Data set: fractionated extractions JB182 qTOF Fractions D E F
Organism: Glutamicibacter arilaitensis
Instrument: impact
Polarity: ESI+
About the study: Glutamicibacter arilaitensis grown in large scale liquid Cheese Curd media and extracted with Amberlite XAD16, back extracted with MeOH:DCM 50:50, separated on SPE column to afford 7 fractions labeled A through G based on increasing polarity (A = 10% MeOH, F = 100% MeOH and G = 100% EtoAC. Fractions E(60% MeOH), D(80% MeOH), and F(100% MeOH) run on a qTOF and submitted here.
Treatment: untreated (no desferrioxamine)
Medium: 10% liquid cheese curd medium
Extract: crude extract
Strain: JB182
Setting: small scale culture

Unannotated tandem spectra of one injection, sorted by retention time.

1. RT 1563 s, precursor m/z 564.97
[515.31, 100]
[507.88, 97]
[493.49, 69]
[541.78, 67]
[492.43, 60]
[369.53, 56]
[362.04, 56]
[483.00, 55]
[436.15, 53]
[424.24, 47]
[506.35, 47]
[538.14, 46]
[535.16, 43]
[392.62, 43]
[414.67, 43]
[538.78, 29]
[202.02, 23]
[517.82, 19]

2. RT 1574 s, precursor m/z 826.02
[725.23, 100]
[707.47, 73]
[808.76, 34]
[529.15, 26]
[807.63, 23]
[741.20, 21]
[608.10, 21]
[781.13, 21]
[542.26, 17]
[569.40, 15]
[658.84, 12]
[740.56, 11]
[767.24, 10]
[712.34, 10]
[590.38, 10]
[253.07, 9]
[711.29, 5]
[451.86, 5]

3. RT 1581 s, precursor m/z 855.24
[740.61, 100]
[739.43, 92]
[781.23, 92]
[652.44, 67]
[838.27, 55]
[795.41, 51]
[726.32, 49]
[782.06, 46]
[562.61, 42]
[441.41, 41]
[833.20, 38]
[642.25, 37]
[682.65, 36]
[700.30, 34]
[664.04, 31]
[437.18, 31]
[775.27, 29]
[782.97, 29]

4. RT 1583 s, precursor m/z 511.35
[379.76, 100]
[429.57, 25]
[391.47, 20]
[282.88, 20]
[486.30, 20]
[373.20, 15]
[350.60, 12]
[451.20, 11]
[426.31, 10]
[464.35, 8]
[325.72, 8]
[448.76, 6]
[371.46, 4]
[461.41, 4]

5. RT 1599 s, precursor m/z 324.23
[312.35, 100]
[294.47, 63]
[280.76, 50]
[227.69, 42]
[250.53, 37]
[290.36, 28]
[292.66, 26]
[133.08, 22]
[282.59, 22]
[278.62, 20]
[311.54, 20]
[305.21, 19]
[309.18, 16]
[243.09, 15]
[197.53, 14]
[276.74, 12]
[263.67, 10]
[183.79, 9]

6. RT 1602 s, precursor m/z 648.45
[632.86, 100]
[519.92, 76]
[549.39, 57]
[488.38, 56]
[630.22, 52]
[445.41, 40]
[597.22, 37]
[589.81, 33]
[416.95, 28]
[309.84, 28]
[567.49, 23]
[268.82, 23]
[418.02, 20]
[513.10, 19]
[321.68, 14]
[419.86, 14]
[344.18, 13]
[265.92, 12]

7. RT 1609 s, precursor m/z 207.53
[199.58, 100]
[148.78, 69]
[197.12, 65]
[160.90, 61]
[92.76, 53]
[130.44, 47]
[179.90, 31]
[204.77, 19]
[207.73, 15]
[164.87, 10]
[175.71, 5]

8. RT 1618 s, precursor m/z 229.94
[212.05, 100]
[211.34, 44]
[219.46, 15]
[188.20, 12]
[144.06, 9]
[193.96, 8]
[202.64, 7]
[166.59, 7]
[186.48, 7]
[193.12, 5]
[213.09, 4]
[200.63, 4]
[154.82, 4]
[194.61, 3]

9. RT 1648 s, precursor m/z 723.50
[586.26, 100]
[600.52, 83]
[664.70, 82]
[490.27, 68]
[592.76, 50]
[643.21, 45]
[650.38, 36]
[708.99, 34]
[565.14, 27]
[704.67, 22]
[497.06, 21]
[615.31, 18]
[415.48, 16]
[392.70, 14]
[459.08, 14]
[294.76, 14]
[706.16, 11]
[279.36, 10]

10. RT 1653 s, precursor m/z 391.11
[148.99, 100]
[166.73, 51]
[352.22, 28]
[278.84, 26]
[278.02, 24]
[244.08, 19]
[233.37, 17]
[372.83, 14]
[112.62, 14]
[259.92, 9]
[163.19, 9]
[277.04, 8]
[346.45, 8]
[356.23, 8]
[311.01, 8]
[272.95, 7]
[388.72, 6]
[380.17, 5]

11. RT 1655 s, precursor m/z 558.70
[483.26, 100]
[427.80, 75]
[503.93, 70]
[523.30, 53]
[536.24, 49]
[324.57, 42]
[517.10, 35]
[394.17, 35]
[459.52, 32]
[424.33, 24]
[426.06, 21]
[368.86, 20]
[557.17, 17]
[360.76, 16]
[526.44, 14]
[214.85, 11]
[478.82, 11]
[511.91, 8]

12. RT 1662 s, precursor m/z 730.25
[684.40, 100]
[671.25, 93]
[284.53, 92]
[665.57, 80]
[565.19, 67]
[708.29, 64]
[599.36, 60]
[700.05, 58]
[550.77, 46]
[647.36, 39]
[670.04, 32]
[532.21, 28]
[624.10, 26]
[649.31, 26]
[712.35, 19]
[697.81, 16]
[600.91, 8]

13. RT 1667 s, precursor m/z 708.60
[690.52, 100]
[552.44, 74]
[692.83, 71]
[360.01, 67]
[632.88, 62]
[678.83, 49]
[688.37, 42]
[617.90, 37]
[370.03, 29]
[395.85, 26]
[563.94, 26]
[646.06, 18]
[659.69, 17]
[626.31, 16]
[288.81, 15]
[335.71, 12]
[691.93, 11]

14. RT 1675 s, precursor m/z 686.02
[634.67, 100]
[477.96, 55]
[592.22, 42]
[625.59, 32]
[658.86, 28]
[620.18, 26]
[323.59, 25]
[548.48, 23]
[442.93, 21]
[566.84, 19]
[673.17, 18]
[643.22, 15]
[360.53, 15]
[428.82, 11]
[573.16, 10]
[284.72, 9]
[657.55, 9]
[515.98, 9]

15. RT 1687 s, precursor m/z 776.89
[770.21, 100]
[727.73, 68]
[733.09, 22]
[672.07, 21]
[393.45, 17]
[648.48, 15]
[723.44, 14]
[638.36, 6]
[656.18, 4]

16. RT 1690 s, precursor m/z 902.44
[714.16, 100]
[721.89, 47]
[724.71, 40]
[859.42, 38]
[814.35, 35]
[878.54, 33]
[534.02, 28]
[869.59, 25]
[486.00, 23]
[713.35, 18]
[715.22, 15]
[728.45, 12]
[809.44, 11]
[389.32, 10]
[804.33, 8]
[664.16, 7]
[802.15, 6]
[615.93, 5]

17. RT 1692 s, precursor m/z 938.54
[757.76, 100]
[701.43, 56]
[776.65, 36]
[881.82, 36]
[826.43, 35]
[439.17, 32]
[816.61, 29]
[859.04, 29]
[407.86, 29]
[911.40, 27]
[508.72, 22]
[622.76, 20]
[788.56, 18]
[743.22, 18]
[648.40, 16]
[894.88, 14]
[721.26, 9]
[856.21, 8]

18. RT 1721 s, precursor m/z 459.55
[430.47, 100]
[234.81, 94]
[358.77, 82]
[441.04, 35]
[339.83, 33]
[400.76, 28]
[397.02, 23]
[272.11, 23]
[323.84, 20]
[277.17, 16]
[227.93, 16]
[239.02, 15]
[220.88, 11]

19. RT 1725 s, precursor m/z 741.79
[666.06, 100]
[595.29, 10]
[724.25, 8]
[669.00, 6]
[652.19, 5]
[712.62, 5]
[609.20, 4]
[501.60, 4]
[697.18, 2]
[579.82, 2]
[604.82, 2]

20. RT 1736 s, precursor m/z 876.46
[747.94, 100]
[528.09, 57]
[804.79, 40]
[781.23, 36]
[827.91, 30]
[844.11, 29]
[808.87, 22]
[597.02, 21]
[743.42, 20]
[705.18, 20]
[610.29, 18]
[847.04, 18]
[667.74, 16]
[697.02, 14]
[788.67, 14]
[823.25, 11]
[469.30, 10]
[772.00, 10]

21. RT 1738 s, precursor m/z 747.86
[657.68, 100]
[671.81, 96]
[435.08, 96]
[337.99, 66]
[491.09, 43]
[672.60, 39]
[576.21, 35]
[733.26, 31]
[632.09, 26]
[658.88, 20]
[590.08, 19]
[624.14, 16]
[703.60, 15]
[504.97, 15]
[614.81, 13]

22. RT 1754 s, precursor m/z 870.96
[344.06, 100]
[772.77, 79]
[521.80, 76]
[636.46, 60]
[627.45, 51]
[471.83, 44]
[711.21, 42]
[793.84, 42]
[653.41, 28]
[635.25, 26]
[700.70, 26]
[733.33, 23]
[819.35, 23]
[267.79, 20]
[812.62, 19]
[707.35, 18]
[339.87, 18]
[556.05, 17]

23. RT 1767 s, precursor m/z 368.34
[318.61, 100]
[288.33, 40]
[304.08, 39]
[272.24, 30]
[290.16, 20]
[326.88, 20]
[352.73, 14]
[270.65, 14]
[309.01, 12]
[320.96, 10]
[278.53, 9]
[350.34, 7]

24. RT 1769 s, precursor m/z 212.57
[194.83, 100]
[207.56, 93]
[96.76, 50]
[149.83, 45]
[184.72, 31]
[176.75, 26]
[148.74, 22]
[198.94, 9]
[98.82, 8]
[186.84, 7]

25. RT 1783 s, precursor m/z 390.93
[149.02, 100]
[166.76, 54]
[278.55, 51]
[373.16, 33]
[360.73, 12]
[359.71, 12]
[243.96, 7]
[387.76, 7]
[260.36, 7]
[225.02, 6]
[332.46, 5]
[317.43, 5]
[285.01, 5]
[180.59, 4]
[328.83, 3]
[347.86, 3]
[256.20, 3]
[208.80, 2]

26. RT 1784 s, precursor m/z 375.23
[270.21, 100]
[355.96, 24]
[347.02, 11]
[364.21, 10]
[329.86, 10]
[358.11, 8]
[269.59, 7]
[277.21, 7]
[360.55, 7]
[243.66, 5]
[299.92, 4]
[145.65, 4]
[345.98, 4]
[180.65, 4]
[271.09, 3]

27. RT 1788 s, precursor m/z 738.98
[690.36, 100]
[693.71, 27]
[438.07, 16]
[709.23, 16]
[719.41, 14]
[540.97, 7]
[727.43, 7]

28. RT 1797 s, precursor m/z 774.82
[678.12, 100]
[524.12, 96]
[708.64, 86]
[454.06, 63]
[506.23, 60]
[742.17, 40]
[689.82, 38]
[497.05, 34]
[731.26, 34]
[744.35, 23]
[728.82, 21]
[294.74, 20]
[746.33, 9]
[565.43, 5]

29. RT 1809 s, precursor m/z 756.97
[630.82, 100]
[649.78, 60]
[742.34, 48]
[354.97, 29]
[684.18, 21]
[711.28, 18]
[727.62, 12]
[377.39, 7]

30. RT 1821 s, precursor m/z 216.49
[198.49, 100]
[172.71, 53]
[114.91, 27]
[112.81, 10]
[128.71, 8]
[141.78, 6]
[188.40, 6]

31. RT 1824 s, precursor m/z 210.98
[148.90, 100]
[192.73, 17]
[194.19, 11]
[174.65, 8]
[84.71, 5]
[122.66, 4]
[95.00, 4]
[180.18, 4]
[154.92, 3]
[135.11, 3]
[175.73, 3]
[150.65, 2]
[153.88, 2]

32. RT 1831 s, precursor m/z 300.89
[240.10, 100]
[282.91, 15]
[264.57, 15]
[286.24, 13]
[256.62, 12]
[254.78, 11]
[291.28, 11]
[171.78, 9]
[272.80, 8]
[233.77, 8]
[184.93, 8]
[214.39, 7]
[300.52, 7]
[134.76, 6]
[258.81, 6]
[295.91, 5]
[186.85, 4]
[288.95, 4]

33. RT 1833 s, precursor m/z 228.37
[210.80, 100]
[165.10, 22]
[210.20, 19]
[202.70, 16]
[192.10, 10]
[146.62, 9]
[209.28, 8]
[92.59, 6]
[152.70, 5]
[70.89, 4]
[183.76, 4]
[155.48, 3]
[169.93, 3]
[217.54, 2]
[154.50, 2]

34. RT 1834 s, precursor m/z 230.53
[213.03, 100]
[216.68, 86]
[220.24, 74]
[186.92, 44]
[211.61, 39]
[80.96, 32]
[194.83, 30]
[155.47, 25]
[166.91, 19]
[98.71, 18]
[189.82, 17]
[199.19, 15]
[116.99, 14]
[198.02, 10]
[215.61, 7]
[203.78, 5]

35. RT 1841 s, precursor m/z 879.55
[494.75, 100]
[650.44, 98]
[743.55, 67]
[426.39, 58]
[732.30, 41]
[781.24, 24]
[764.94, 20]
[647.99, 19]
[700.26, 18]
[868.28, 9]
[834.86, 5]

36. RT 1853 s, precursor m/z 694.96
[482.51, 100]
[478.46, 79]
[651.53, 52]
[661.51, 49]
[370.55, 43]
[600.44, 40]
[649.55, 39]
[228.45, 33]
[217.65, 28]
[503.24, 26]
[664.90, 20]
[494.17, 15]
[667.01, 14]
[284.98, 12]
[621.06, 10]

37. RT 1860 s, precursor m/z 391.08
[148.90, 100]
[278.67, 81]
[166.71, 29]
[377.04, 15]
[387.99, 12]
[301.95, 10]
[373.11, 10]
[250.97, 9]
[260.49, 8]
[198.03, 7]
[243.03, 7]
[370.84, 7]
[362.10, 7]
[174.72, 6]
[259.75, 6]
[140.81, 4]
[176.87, 4]
[164.50, 4]

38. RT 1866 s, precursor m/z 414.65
[400.62, 100]
[386.27, 84]
[399.58, 27]
[376.27, 14]
[390.26, 12]
[380.62, 10]
[363.63, 9]
[368.94, 9]
[302.48, 6]
[145.25, 6]
[409.26, 5]
[377.69, 5]
[138.84, 4]
[392.79, 3]
[300.98, 3]
[309.48, 3]
[414.85, 3]
[382.96, 2]

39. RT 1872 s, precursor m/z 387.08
[238.92, 100]
[274.73, 40]
[384.96, 33]
[170.96, 32]
[369.09, 30]
[261.44, 27]
[313.00, 24]
[290.71, 24]
[308.76, 21]
[350.86, 19]
[288.73, 19]
[276.67, 19]
[374.39, 19]
[354.09, 19]
[175.67, 18]
[240.16, 18]
[186.75, 18]
[298.79, 17]

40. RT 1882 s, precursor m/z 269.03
[242.08, 100]
[232.70, 41]
[250.79, 39]
[200.63, 37]
[162.97, 37]
[165.87, 35]
[253.86, 32]
[252.31, 29]
[258.48, 28]
[207.07, 24]
[236.86, 22]
[268.99, 21]
[205.13, 20]
[81.96, 15]
[254.69, 12]
[240.87, 12]
[143.88, 12]
[216.41, 11]

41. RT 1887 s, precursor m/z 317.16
[298.47, 100]
[299.84, 79]
[214.79, 66]
[239.90, 46]
[270.92, 41]
[303.25, 36]
[198.93, 33]
[246.41, 31]
[300.82, 29]
[295.89, 28]
[237.54, 26]
[302.06, 25]
[289.05, 23]
[307.56, 20]
[315.42, 12]
[210.67, 4]

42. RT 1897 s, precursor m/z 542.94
[456.36, 100]
[477.56, 77]
[543.22, 62]
[321.85, 58]
[205.73, 57]
[371.06, 47]
[507.95, 43]
[243.95, 35]
[384.83, 24]
[525.91, 24]
[453.14, 23]
[531.91, 19]
[504.39, 18]
[280.17, 17]
[419.09, 15]
[465.61, 14]
[242.34, 13]
[286.29, 13]

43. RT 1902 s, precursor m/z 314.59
[149.04, 100]
[296.93, 40]
[170.89, 32]
[257.10, 29]
[286.78, 26]
[242.74, 22]
[314.60, 18]
[282.92, 16]
[295.91, 15]
[266.70, 12]
[268.20, 10]
[150.03, 10]
[297.97, 10]
[195.44, 7]
[279.53, 7]
[258.85, 6]
[190.91, 5]
[144.96, 5]

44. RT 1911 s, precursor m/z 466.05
[174.49, 100]
[416.05, 76]
[345.60, 47]
[440.52, 44]
[364.43, 40]
[397.23, 38]
[466.13, 30]
[438.63, 28]
[386.38, 26]
[354.08, 17]

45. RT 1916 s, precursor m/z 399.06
[370.66, 100]
[388.12, 53]
[398.91, 48]
[372.19, 28]
[263.03, 20]
[338.63, 19]
[365.90, 17]
[383.65, 14]
[213.00, 14]
[315.64, 13]
[265.74, 13]
[367.12, 12]
[266.56, 11]
[308.26, 11]
[346.05, 11]
[376.05, 11]
[262.24, 10]
[314.40, 10]

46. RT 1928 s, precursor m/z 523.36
[358.83, 100]
[214.93, 89]
[489.96, 65]
[247.19, 61]
[441.48, 58]
[321.19, 51]
[424.37, 50]
[286.96, 39]
[506.57, 39]
[520.16, 30]
[343.64, 28]
[292.90, 15]
[477.01, 14]
[348.11, 14]
[278.12, 13]
[482.53, 12]
[407.36, 12]
[486.80, 8]

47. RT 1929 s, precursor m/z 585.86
[553.13, 100]
[437.31, 63]
[509.30, 45]
[518.91, 39]
[470.46, 27]
[396.82, 26]
[308.59, 25]
[467.48, 22]
[411.07, 16]
[526.87, 14]
[400.81, 6]
[534.18, 4]

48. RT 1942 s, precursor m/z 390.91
[149.04, 100]
[278.65, 47]
[166.68, 30]
[366.36, 9]
[321.37, 8]
[180.33, 7]
[381.29, 7]
[387.27, 5]
[382.57, 5]
[277.69, 5]
[361.48, 4]
[345.56, 4]
[355.75, 4]
[333.51, 3]
[112.62, 3]
[240.87, 3]
[390.77, 2]
[344.92, 2]

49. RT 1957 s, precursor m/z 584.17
[556.78, 100]
[254.51, 66]
[407.99, 48]
[327.60, 44]
[284.84, 42]
[569.57, 32]
[537.79, 28]
[572.84, 27]
[512.57, 23]
[498.92, 20]
[437.16, 20]
[550.96, 19]
[470.09, 17]
[539.35, 16]
[531.83, 14]
[471.15, 12]
[553.37, 9]
[456.56, 6]

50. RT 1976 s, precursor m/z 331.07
[295.01, 100]
[312.86, 23]
[276.98, 15]
[156.73, 7]
[184.77, 4]
[202.91, 3]
[320.29, 3]
[210.74, 2]
[228.75, 2]

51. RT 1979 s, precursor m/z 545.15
[312.60, 100]
[331.04, 97]
[432.98, 91]
[516.03, 81]
[321.58, 78]
[510.73, 77]
[530.99, 72]
[289.33, 43]
[269.00, 42]
[457.36, 29]
[353.01, 28]
[512.18, 27]
[369.31, 27]
[525.95, 22]
[209.06, 21]
[464.83, 20]
[499.13, 16]
[313.99, 13]

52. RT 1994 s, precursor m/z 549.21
[352.89, 100]
[467.50, 49]
[217.29, 41]
[288.89, 31]
[539.93, 25]
[458.24, 24]
[348.12, 21]
[389.46, 21]
[308.65, 18]
[534.26, 18]
[329.23, 15]
[451.71, 14]
[503.53, 14]
[309.68, 12]
[357.97, 11]
[460.09, 11]
[402.77, 8]
[502.54, 7]

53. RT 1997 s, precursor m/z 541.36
[297.18, 100]
[264.69, 61]
[339.29, 61]
[237.81, 60]
[517.47, 57]
[497.87, 54]
[421.58, 52]
[319.58, 47]
[426.71, 39]
[513.80, 37]
[527.98, 35]
[512.17, 31]
[256.76, 29]
[355.11, 27]
[475.87, 26]
[369.61, 25]
[216.61, 24]
[523.34, 24]

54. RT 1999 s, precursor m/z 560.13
[361.49, 100]
[226.11, 89]
[488.25, 61]
[545.70, 54]
[510.88, 41]
[330.75, 36]
[495.17, 32]
[500.88, 31]
[426.95, 26]
[370.11, 26]
[449.28, 26]
[532.83, 22]
[369.26, 22]
[539.96, 21]
[522.67, 20]
[228.38, 18]
[400.00, 17]
[443.14, 17]

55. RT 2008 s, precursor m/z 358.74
[355.71, 100]
[343.83, 41]
[341.50, 36]
[282.75, 24]
[300.89, 23]
[311.90, 23]
[294.61, 22]
[242.50, 19]
[281.79, 18]
[187.80, 17]
[210.03, 14]
[236.74, 13]
[214.03, 11]
[332.41, 11]
[280.60, 10]
[330.75, 8]
[137.07, 8]
[248.54, 7]

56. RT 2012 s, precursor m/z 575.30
[435.24, 100]
[290.88, 77]
[565.06, 68]
[386.00, 62]
[281.78, 56]
[249.73, 54]
[542.28, 52]
[556.81, 40]
[507.96, 39]
[269.77, 36]
[540.10, 35]
[309.78, 35]
[190.80, 33]
[378.37, 33]
[357.29, 33]
[296.22, 32]
[492.95, 32]
[274.71, 31]

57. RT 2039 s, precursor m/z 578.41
[501.36, 100]
[289.46, 95]
[323.32, 77]
[272.44, 69]
[459.54, 64]
[446.16, 62]
[461.58, 60]
[198.89, 59]
[283.47, 57]
[236.08, 57]
[533.47, 41]
[313.55, 40]
[359.71, 39]
[258.11, 39]
[497.29, 34]
[322.02, 30]
[510.18, 30]
[487.17, 28]

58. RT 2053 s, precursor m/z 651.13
[529.22, 100]
[594.83, 54]
[615.28, 24]
[550.52, 18]
[475.92, 18]
[419.06, 15]
[636.37, 6]
[617.94, 5]

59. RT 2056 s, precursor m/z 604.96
[586.94, 100]
[598.38, 44]
[459.08, 40]
[228.02, 28]
[439.72, 21]
[567.47, 20]
[571.51, 16]
[548.41, 16]
[412.20, 16]
[483.81, 13]
[324.17, 11]
[558.92, 6]
[576.45, 5]
[471.08, 4]

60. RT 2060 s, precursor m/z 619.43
[288.70, 100]
[559.85, 57]
[462.25, 48]
[439.20, 41]
[607.59, 39]
[579.05, 34]
[619.30, 33]
[364.56, 17]
[516.94, 17]

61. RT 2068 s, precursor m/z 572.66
[374.81, 100]
[309.02, 65]
[525.56, 64]
[537.11, 53]
[419.53, 49]
[347.81, 49]
[487.03, 46]
[400.84, 45]
[289.39, 45]
[204.61, 44]
[524.68, 44]
[225.17, 43]
[569.08, 43]
[231.38, 42]
[455.10, 41]
[357.13, 41]
[451.86, 40]
[522.44, 29]

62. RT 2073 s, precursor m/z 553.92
[400.13, 100]
[508.52, 54]
[489.52, 46]
[247.88, 46]
[373.30, 39]
[272.23, 34]
[225.79, 33]
[295.83, 28]
[418.53, 26]
[477.40, 24]
[290.06, 22]
[542.87, 21]
[398.97, 20]
[505.22, 18]
[544.24, 17]
[326.19, 16]
[338.76, 15]
[446.63, 15]

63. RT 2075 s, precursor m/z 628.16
[438.96, 100]
[617.38, 52]
[609.10, 47]
[505.32, 43]
[570.11, 38]
[227.00, 35]
[245.12, 25]
[452.96, 19]
[455.16, 16]
[384.26, 10]

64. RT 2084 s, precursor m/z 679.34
[661.11, 100]
[484.60, 100]
[452.36, 83]
[559.81, 72]
[618.21, 60]
[480.40, 53]
[268.00, 51]
[652.48, 49]
[238.75, 47]
[524.69, 45]
[619.16, 45]
[646.35, 31]
[388.15, 31]
[472.42, 29]
[539.84, 29]
[255.26, 25]
[381.23, 18]
[379.26, 17]

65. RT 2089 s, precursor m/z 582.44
[313.32, 100]
[468.97, 85]
[283.77, 80]
[369.89, 74]
[250.33, 60]
[320.98, 59]
[233.03, 46]
[549.03, 40]
[338.88, 38]
[373.89, 37]
[418.83, 36]
[175.06, 34]
[550.71, 31]
[285.88, 27]
[561.58, 27]
[231.78, 26]
[470.90, 25]
[414.01, 25]

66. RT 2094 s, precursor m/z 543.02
[203.76, 100]
[409.75, 74]
[304.89, 71]
[482.96, 65]
[498.94, 53]
[358.13, 50]
[457.58, 50]
[220.96, 50]
[252.25, 48]
[375.54, 47]
[223.04, 46]
[525.93, 41]
[511.44, 39]
[456.24, 38]
[207.89, 33]
[530.90, 31]
[425.88, 27]
[238.28, 26]

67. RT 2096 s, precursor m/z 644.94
[585.02, 100]
[518.76, 96]
[624.78, 96]
[372.35, 85]
[548.03, 80]
[629.79, 70]
[618.02, 70]
[367.17, 57]
[242.71, 57]
[534.97, 57]
[601.40, 47]
[468.12, 42]
[327.15, 40]
[455.17, 37]
[453.12, 33]
[497.25, 17]
[415.99, 11]
[580.21, 11]

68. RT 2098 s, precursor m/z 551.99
[269.94, 100]
[418.96, 44]
[521.76, 42]
[263.59, 35]
[519.20, 35]
[358.06, 34]
[235.33, 30]
[492.85, 29]
[334.77, 26]
[246.72, 26]
[478.44, 25]
[429.07, 25]
[520.53, 23]
[212.91, 23]
[450.57, 22]
[498.89, 22]
[542.56, 20]
[535.51, 20]

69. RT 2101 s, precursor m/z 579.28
[526.85, 100]
[559.83, 62]
[226.86, 57]
[328.56, 47]
[426.25, 46]
[491.92, 42]
[546.13, 42]
[255.86, 40]
[434.53, 40]
[261.97, 34]
[496.65, 32]
[550.40, 30]
[484.22, 30]
[547.23, 29]
[324.46, 27]
[562.41, 25]
[539.36, 24]
[250.82, 22]

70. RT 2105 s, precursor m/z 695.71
[666.62, 100]
[655.41, 51]
[667.58, 49]
[677.02, 49]
[383.03, 46]
[500.22, 37]
[214.62, 37]
[619.81, 37]
[518.19, 32]
[426.48, 31]
[545.58, 21]
[373.34, 21]
[325.87, 19]
[638.46, 17]
[594.49, 16]
[589.66, 15]
[583.37, 13]
[369.17, 12]

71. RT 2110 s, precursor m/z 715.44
[642.26, 100]
[557.04, 70]
[655.16, 63]
[436.38, 62]
[318.74, 43]
[226.94, 36]
[673.31, 33]
[486.39, 30]
[636.22, 28]
[643.15, 27]
[689.47, 25]
[531.37, 18]
[215.20, 17]
[657.32, 15]
[539.02, 14]
[611.74, 14]
[613.29, 12]
[592.40, 9]

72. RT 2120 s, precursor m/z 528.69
[485.03, 100]
[184.15, 89]
[379.27, 75]
[464.91, 55]
[491.03, 48]
[298.74, 41]
[497.13, 40]
[350.94, 38]
[374.23, 38]
[294.83, 32]
[400.35, 30]
[528.35, 29]
[336.25, 28]
[410.53, 25]
[295.69, 25]
[373.53, 23]
[470.17, 22]
[498.47, 21]

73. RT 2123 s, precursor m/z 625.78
[324.79, 100]
[361.73, 77]
[511.33, 62]
[436.95, 50]
[373.14, 48]
[377.94, 48]
[567.12, 47]
[468.56, 34]
[580.33, 33]
[561.14, 27]
[484.26, 27]
[226.77, 24]
[498.19, 24]
[615.91, 15]
[353.28, 15]
[218.14, 12]
[239.59, 11]
[336.95, 11]

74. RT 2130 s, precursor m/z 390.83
[149.02, 100]
[278.63, 54]
[166.75, 48]
[260.45, 9]
[180.58, 7]
[112.66, 5]
[365.52, 3]
[373.21, 3]
[162.97, 3]
[147.23, 2]
[259.74, 2]
[362.46, 2]
[276.53, 2]
[145.85, 2]
